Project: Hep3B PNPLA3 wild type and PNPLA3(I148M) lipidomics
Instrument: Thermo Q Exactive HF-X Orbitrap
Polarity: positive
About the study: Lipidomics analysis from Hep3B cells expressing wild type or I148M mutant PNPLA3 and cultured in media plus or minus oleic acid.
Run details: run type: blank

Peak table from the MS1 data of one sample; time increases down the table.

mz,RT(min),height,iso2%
536.5232,16.78,1.0e5,-
630.4784,16.78,1.0e5,-
325.2726,16.78,9.4e4,-
288.2168,16.78,8.9e4,-
352.3208,16.78,8.6e4,-
719.6156,16.78,7.9e4,-
274.2011,16.79,1.2e5,-
225.1961,16.79,8.9e4,-
726.6111,16.81,1.1e5,-
389.2509,16.81,8.1e4,-
684.2031,16.82,1.4e5,-
402.3364,16.82,1.2e5,-
430.9134,16.82,9.7e4,-
400.2539,16.84,1.2e5,-
241.1796,16.84,1.2e5,-
399.3080,16.84,1.1e5,-
704.5435,16.84,1.1e5,-
630.5054,16.84,1.0e5,-
692.6141,16.84,9.0e4,-
443.3343,16.85,1.8e5,-
705.5901,16.85,1.3e5,-
253.1797,16.85,1.1e5,-
577.5128,16.85,1.1e5,-
259.2055,16.85,1.0e5,-
260.1855,16.85,1.0e5,-
338.2669,16.85,9.5e4,-
258.2064,16.85,8.1e4,-
271.2267,16.87,1.0e5,-
291.2722,16.87,9.7e4,-
457.3500,16.90,1.0e5,-
428.3849,16.90,9.9e4,-
752.6191,16.93,1.6e5,-
216.1958,16.93,1.4e5,-
953.8641,16.93,1.3e5,-
237.1848,16.93,1.3e5,-
203.0590,16.93,1.2e5,-
362.9262,16.93,1.2e5,-
241.1223,16.94,1.2e5,-
311.2943,16.94,1.2e5,-
310.3104,16.94,1.2e5,-
285.1693,16.94,8.2e4,-
748.6808,16.95,1.7e5,-
674.5044,16.95,1.1e5,-
341.3161,16.95,1.0e5,-
224.1855,16.95,8.5e4,-
732.6929,16.95,8.1e4,-
552.2438,16.97,1.1e5,-
733.6644,16.97,9.8e4,-
647.4580,16.97,8.9e4,-
259.1903,16.97,7.9e4,-
564.3587,16.98,1.5e5,-
272.2219,16.98,1.2e5,-
642.6013,16.98,1.1e5,-
956.8745,16.98,9.3e4,-
371.1012,17.00,1.5e5,-
233.1534,17.01,1.0e5,-
605.5993,17.03,1.2e5,-
864.6255,17.03,1.1e5,-
784.7283,17.06,1.3e5,-
564.5351,17.06,1.2e5,-
919.8800,17.06,1.1e5,-
214.3604,17.07,1.8e5,-
726.4619,17.07,1.3e5,-
277.2160,17.07,1.2e5,-
265.2162,17.07,9.9e4,-
348.2014,17.09,1.2e5,-
418.3313,17.09,1.1e5,-
338.2666,17.09,1.1e5,-
274.2011,17.09,1.0e5,-
252.1806,17.09,1.0e5,-
681.6857,17.09,9.9e4,-
701.4091,17.09,9.0e4,-
250.1782,17.09,8.7e4,-
616.4627,17.10,1.3e5,-
513.3039,17.10,1.2e5,-
303.1800,17.10,1.1e5,-
352.3205,17.10,9.8e4,-
288.2532,17.12,1.3e5,-
573.2958,17.12,1.2e5,-
589.6025,17.12,1.2e5,-
311.2943,17.12,1.2e5,-
258.2063,17.12,1.1e5,-
308.2430,17.12,1.0e5,-
316.2844,17.13,1.0e5,-
722.5885,17.15,1.7e5,-
389.2507,17.15,1.0e5,-
316.2480,17.15,9.9e4,-
253.1795,17.15,9.5e4,-
805.6073,17.16,1.2e5,-
413.3236,17.16,1.2e5,-
483.2718,17.16,1.1e5,-
285.1692,17.16,1.1e5,-
218.1077,17.16,1.1e5,-
258.1698,17.16,1.1e5,-
294.2425,17.16,1.0e5,-
709.5152,17.18,1.5e5,-
260.1855,17.18,1.3e5,-
719.6130,17.18,1.2e5,-
399.3079,17.18,1.2e5,-
200.0957,17.18,1.1e5,-
